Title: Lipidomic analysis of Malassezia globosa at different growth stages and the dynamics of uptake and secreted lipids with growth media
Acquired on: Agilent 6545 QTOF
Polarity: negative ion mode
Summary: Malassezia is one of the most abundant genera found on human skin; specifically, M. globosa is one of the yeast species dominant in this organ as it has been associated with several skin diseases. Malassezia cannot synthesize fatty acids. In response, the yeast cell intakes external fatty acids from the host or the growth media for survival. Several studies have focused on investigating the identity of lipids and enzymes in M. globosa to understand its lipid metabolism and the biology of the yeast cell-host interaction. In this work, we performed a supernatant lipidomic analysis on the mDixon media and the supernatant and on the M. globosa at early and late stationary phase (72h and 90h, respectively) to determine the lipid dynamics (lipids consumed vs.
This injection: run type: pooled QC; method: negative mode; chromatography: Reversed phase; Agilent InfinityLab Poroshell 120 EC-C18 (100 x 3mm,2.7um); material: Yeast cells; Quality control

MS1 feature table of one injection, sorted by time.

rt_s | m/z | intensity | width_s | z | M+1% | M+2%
1482 | 189.022 | 1.2e3 | 1 | - | - | -
1482 | 316.077 | 1.1e3 | 3 | - | - | -
1482 | 303.055 | 1.8e3 | 11 | - | - | -
1483 | 102.005 | 1.4e3 | 3 | - | - | -
1483 | 412.311 | 1.0e3 | 3 | - | - | -
1484 | 175.003 | 1.4e3 | 9 | - | - | -
1484 | 446.319 | 1.3e3 | 4 | - | - | -
1484 | 730.621 | 2.3e3 | 36 | - | - | -
1484 | 461.311 | 1.7e3 | 3 | - | - | -
1484 | 134.865 | 1.5e3 | 2 | - | - | -
1484 | 172.831 | 1.1e3 | 3 | - | - | -
1484 | 315.077 | 2.0e3 | 4 | - | - | -
1484 | 429.303 | 1.2e3 | 3 | - | - | -
1485 | 381.233 | 1.8e3 | 4 | - | - | -
1485 | 373.064 | 1.4e3 | 7 | - | - | -
1485 | 119.052 | 1.1e3 | 9 | - | - | -
1485 | 460.316 | 2.0e3 | 4 | - | - | -
1485 | 415.317 | 1.8e3 | 9 | - | - | -
1485 | 485.318 | 1.5e3 | 1 | - | - | -
1485 | 516.323 | 1.0e3 | 3 | - | - | -
1486 | 290.073 | 1.0e3 | 3 | - | - | -
1486 | 104.001 | 1.9e3 | 4 | - | - | -
1487 | 104.021 | 3.0e3 | 4 | - | - | -
1487 | 117.001 | 1.7e3 | 3 | - | - | -
1487 | 156.014 | 1.2e3 | 8 | - | - | -
1487 | 318.103 | 2.8e3 | 3 | - | - | -
1487 | 139.007 | 2.3e3 | 10 | - | - | -
1487 | 317.107 | 1.2e3 | 5 | - | - | -
1487 | 161.005 | 1.0e3 | 7 | - | - | -
1488 | 390.107 | 1.1e3 | 7 | - | - | -
1488 | 272.984 | 1.4e3 | 5 | - | - | -
1488 | 163.003 | 1.4e3 | 3 | - | - | -
1489 | 113.003 | 2.1e3 | 12 | - | - | -
1489 | 419.319 | 1.1e3 | 6 | - | - | -
1489 | 725.643 | 1.5e3 | 36 | - | - | -
1489 | 459.314 | 2.8e3 | 3 | 1 | 30 | -
1489 | 454.292 | 2.0e3 | 8 | - | - | -
1489 | 517.321 | 1.0e3 | 3 | - | - | -
1490 | 167.038 | 1.4e3 | 4 | - | - | -
1490 | 447.314 | 1.3e3 | 3 | - | - | -
1490 | 489.319 | 1.0e3 | 7 | 1 | 46 | -
1490 | 747.618 | 1.7e3 | 19 | - | - | -
1490 | 172.064 | 1.3e3 | 4 | - | - | -
1490 | 472.386 | 1.0e3 | 7 | - | - | -
1491 | 191.016 | 2.0e3 | 16 | - | - | -
1491 | 162.007 | 1.2e3 | 2 | - | - | -
1491 | 147.009 | 2.1e3 | 12 | - | - | -
1491 | 203.017 | 1.1e3 | 7 | - | - | -
1491 | 104.021 | 2.9e3 | 3 | - | - | -
1491 | 128.999 | 2.4e3 | 11 | - | - | -
1491 | 251.056 | 1.1e3 | 2 | - | - | -
1492 | 112.007 | 1.7e3 | 33 | - | - | -
1492 | 177.002 | 1.6e3 | 6 | - | - | -
1493 | 1027.868 | 1.2e3 | 15 | - | - | -
1493 | 107.013 | 1.1e3 | 3 | - | - | -
1495 | 146.012 | 1.6e3 | 7 | - | - | -
1495 | 261.004 | 1.3e3 | 19 | - | - | -
1495 | 206.056 | 1.5e3 | 12 | - | - | -
1495 | 219.064 | 1.3e3 | 6 | - | - | -
1496 | 118.997 | 1.1e3 | 4 | - | - | -
1496 | 217.997 | 1.1e3 | 6 | - | - | -
1499 | 102.005 | 1.4e3 | 8 | - | - | -
1499 | 129.020 | 1.3e3 | 3 | - | - | -
1499 | 218.993 | 1.3e3 | 6 | - | - | -
1499 | 289.109 | 1.2e3 | 3 | - | - | -
1499 | 129.004 | 1.2e3 | 2 | - | - | -
1499 | 251.056 | 1.0e3 | 4 | - | - | -
1499 | 305.104 | 2.4e3 | 2 | - | - | -
1500 | 276.059 | 2.5e3 | 4 | - | - | -
1500 | 265.052 | 2.7e3 | 19 | - | - | -
1501 | 316.948 | 1.2e3 | 3 | - | - | -
1502 | 103.057 | 3.0e3 | 11 | - | - | -
1503 | 114.005 | 1.8e3 | 7 | - | - | -
1503 | 204.017 | 1.6e3 | 15 | - | - | -
1503 | 202.999 | 1.5e3 | 8 | - | - | -
1503 | 146.012 | 1.4e3 | 6 | - | - | -
1504 | 205.014 | 2.5e3 | 7 | - | - | -
1504 | 443.351 | 2.4e3 | 19 | - | - | -
1504 | 486.313 | 1.4e3 | 2 | - | - | -
1504 | 134.865 | 1.3e3 | 2 | - | - | -
1505 | 172.064 | 1.2e3 | 14 | - | - | -
1506 | 216.054 | 1.2e3 | 4 | - | - | -
1507 | 316.949 | 1.2e3 | 3 | - | - | -
1509 | 318.104 | 1.2e3 | 2 | - | - | -
1510 | 247.061 | 1.4e3 | 2 | - | - | -
1510 | 1647.985 | 1.1e3 | 24 | - | - | -
1510 | 104.001 | 1.6e3 | 2 | - | - | -
1511 | 242.176 | 1.3e3 | 4 | - | - | -
1511 | 272.984 | 1.3e3 | 6 | - | - | -
1511 | 134.865 | 1.5e3 | 4 | - | - | -
1511 | 177.002 | 1.4e3 | 12 | - | - | -
1512 | 955.970 | 1.8e3 | 20 | - | - | -
1512 | 134.894 | 1.6e3 | 4 | - | - | -
1512 | 129.020 | 1.2e3 | 6 | - | - | -
1512 | 161.005 | 1.0e3 | 13 | - | - | -
1513 | 415.319 | 1.3e3 | 5 | - | - | -
1514 | 304.107 | 1.4e3 | 2 | - | - | -
1515 | 165.002 | 2.4e3 | 2 | - | - | -
1516 | 190.020 | 1.1e3 | 2 | - | - | -
1516 | 157.015 | 1.7e3 | 13 | - | - | -
